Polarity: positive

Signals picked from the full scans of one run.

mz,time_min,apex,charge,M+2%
333.149,10.87,6.1e0,-,-
130.007,10.89,7.1e0,-,-
112.961,10.90,1.2e1,-,-
241.894,10.91,1.5e1,-,-
146.984,10.93,7.1e0,-,-
139.996,10.93,3.3e1,-,-
201.014,10.93,1.6e1,-,-
527.241,10.94,9.1e0,-,-
140.968,10.94,7.3e0,-,-
303.892,10.94,5.1e0,-,-
128.957,10.95,2.6e1,-,-
142.979,10.95,1.1e1,-,-
102.093,10.96,1.5e1,-,-
101.077,10.98,1.1e1,-,-
487.262,10.98,2.6e1,-,-
527.237,10.98,1.3e1,-,-
185.989,10.98,1.0e1,-,-
101.510,10.98,8.1e0,-,-
506.259,10.99,9.1e0,-,-
143.963,11.00,2.1e1,-,-
223.994,11.00,1.6e1,-,-
109.523,11.00,5.1e0,-,-
139.989,11.01,3.6e1,-,-
115.970,11.01,2.2e1,-,-
558.188,11.01,1.3e1,-,-
137.971,11.01,8.1e0,-,-
110.521,11.01,7.1e0,-,-
469.241,11.02,1.1e1,-,-
353.275,11.03,6.1e0,-,-
102.132,11.03,5.1e0,-,-
184.991,11.04,3.3e1,-,-
154.999,11.04,3.2e1,-,-
156.993,11.04,7.9e0,-,-
201.014,11.04,2.0e1,-,-
144.990,11.04,1.1e1,-,-
110.524,11.04,8.1e0,-,-
182.984,11.05,3.2e1,-,-
505.263,11.05,2.2e1,-,-
113.017,11.05,1.4e1,-,-
182.990,11.07,3.3e1,-,-
139.994,11.07,3.1e1,-,-
112.967,11.07,1.3e1,-,-
159.972,11.07,1.2e1,-,-
186.973,11.08,3.1e1,-,-
577.282,11.08,8.1e0,-,-
101.011,11.08,7.1e0,-,-
223.990,11.09,1.0e1,-,-
101.076,11.09,9.9e0,-,-
158.968,11.10,4.5e1,-,-
580.292,11.10,2.0e1,-,-
145.962,11.10,1.4e1,-,-
101.514,11.10,7.1e0,-,-
139.030,11.10,6.1e0,-,-
115.972,11.12,2.2e1,-,-
171.997,11.12,8.1e0,-,-
111.982,11.13,1.5e1,-,-
469.239,11.13,7.2e0,-,-
479.304,11.15,3.0e1,-,-
128.957,11.15,2.3e1,-,-
240.105,11.15,8.2e0,-,-
480.314,11.15,1.1e1,-,-
636.182,11.16,9.1e0,-,-
184.991,11.17,2.4e1,-,-
102.036,11.17,5.2e0,-,-
101.511,11.17,5.1e0,-,-
579.291,11.18,4.4e1,-,-
101.072,11.19,1.1e1,-,-
111.523,11.20,2.6e1,-,-
113.022,11.20,1.7e1,-,-
469.109,11.20,6.1e0,-,-
130.972,11.21,1.9e1,-,-
156.005,11.21,7.5e0,-,-
186.966,11.22,2.4e1,-,-
144.990,11.24,5.6e0,-,-
505.265,11.25,2.9e1,1,-
101.511,11.25,5.1e0,-,-
537.308,11.26,1.4e1,-,-
505.256,11.27,3.4e1,-,-
471.264,11.27,1.1e1,-,-
354.274,11.27,9.1e0,-,-
137.978,11.27,6.1e0,-,-
115.968,11.28,2.3e1,-,-
102.095,11.28,1.5e1,-,-
353.280,11.29,3.6e1,-,-
469.230,11.29,3.4e1,-,-
523.300,11.29,1.5e1,-,-
337.277,11.29,1.4e1,-,-
561.276,11.29,9.1e0,-,-
155.001,11.30,3.1e1,-,-
114.975,11.30,5.5e0,-,-
561.163,11.31,1.0e1,-,-
110.525,11.31,6.1e0,-,-
158.965,11.32,3.9e1,-,-
527.242,11.32,1.9e1,-,-
130.009,11.32,6.1e0,-,-
141.001,11.33,1.9e1,-,-
158.969,11.34,4.2e1,-,-
112.518,11.34,1.6e1,-,-
111.989,11.34,1.4e1,-,-
635.209,11.37,1.5e1,-,-
470.251,11.37,1.3e1,-,-
112.962,11.37,8.6e0,-,-
138.979,11.37,7.1e0,-,-
107.071,11.37,5.1e0,-,-
102.098,11.38,1.5e1,-,-
101.075,11.39,1.2e1,-,-
143.960,11.42,2.0e1,-,-
101.510,11.42,6.1e0,-,-
579.292,11.42,4.3e1,-,-
110.022,11.42,3.6e1,-,-
635.212,11.42,2.3e1,-,-
580.285,11.42,2.2e1,-,-
333.253,11.43,3.0e1,-,-
100.018,11.43,1.1e1,-,-
632.183,11.43,8.1e0,-,-
488.271,11.44,1.5e1,-,-
145.964,11.44,1.3e1,-,-
130.971,11.45,1.8e1,-,-
243.890,11.45,7.6e0,-,-
597.309,11.46,1.5e1,-,-
241.892,11.47,1.5e1,-,-
532.351,11.48,2.0e1,-,-
574.258,11.48,6.1e0,-,-
102.035,11.49,6.1e0,-,-
286.127,11.49,5.1e0,-,-
261.229,11.50,2.5e1,-,-
100.015,11.50,1.4e1,-,-
568.234,11.50,1.2e1,-,-
538.298,11.50,1.2e1,-,-
117.967,11.52,1.1e1,-,-
497.311,11.53,1.0e1,-,-
169.980,11.53,1.0e1,-,-
337.283,11.53,3.4e1,-,-
184.994,11.53,2.8e1,-,-
128.957,11.53,2.6e1,-,-
213.898,11.53,6.1e0,-,-
114.021,11.53,5.6e0,-,-
241.896,11.54,1.9e1,-,-
201.016,11.54,1.5e1,-,-
452.248,11.55,1.3e1,-,-
125.974,11.56,1.0e1,-,-
155.004,11.57,2.4e1,-,-
112.523,11.57,1.9e1,-,-
597.305,11.57,1.1e1,-,-
527.251,11.57,1.0e1,-,-
114.982,11.57,6.1e0,-,-
246.889,11.57,5.1e0,-,-
479.307,11.58,4.7e1,-,-
529.248,11.58,6.1e0,-,-
115.968,11.60,2.3e1,-,-
159.973,11.60,1.1e1,-,-
110.522,11.61,6.1e0,-,-
153.953,11.61,6.1e0,-,-
125.965,11.62,7.1e0,-,-
280.242,11.64,1.5e1,-,-
111.524,11.64,2.9e1,-,-
128.956,11.65,2.4e1,-,-
241.894,11.65,2.0e1,-,-
140.960,11.65,9.4e0,-,-
452.236,11.66,1.5e1,-,-
619.280,11.66,1.4e1,-,-
111.987,11.66,1.3e1,-,-
143.001,11.67,7.1e0,-,-
112.973,11.68,1.0e1,-,-
102.130,11.68,5.1e0,-,-
579.290,11.69,2.0e1,-,-
102.089,11.69,1.0e1,-,-
114.966,11.69,9.1e0,-,-
158.967,11.70,3.7e1,-,-
143.966,11.70,3.1e1,-,-
137.967,11.70,8.1e0,-,-
139.994,11.70,4.4e1,-,-
112.523,11.70,1.5e1,-,-
113.018,11.71,2.4e1,-,-
112.963,11.71,9.4e0,-,-
184.993,11.73,3.2e1,-,-
154.996,11.73,2.8e1,-,-
143.964,11.73,2.7e1,-,-
100.012,11.73,1.1e1,-,-
101.014,11.73,1.0e1,-,-
489.274,11.74,1.8e1,-,-
261.232,11.74,1.6e1,-,-
258.903,11.75,6.1e0,-,-
140.963,11.75,9.4e0,-,-
496.348,11.77,2.0e1,-,-
109.023,11.77,5.1e0,-,-
128.959,11.78,2.5e1,-,-
201.011,11.81,2.1e1,-,-
142.989,11.81,1.2e1,-,-
141.000,11.81,2.3e1,-,-
241.890,11.81,1.9e1,-,-
159.976,11.81,1.1e1,-,-
125.977,11.82,8.1e0,-,-
660.493,11.82,7.1e0,-,-
113.968,11.83,4.6e1,-,-
155.009,11.83,1.5e1,-,-
156.983,11.83,7.8e0,-,-
100.014,11.84,1.5e1,-,-
639.193,11.85,5.1e0,-,-
143.967,11.86,3.2e1,-,-
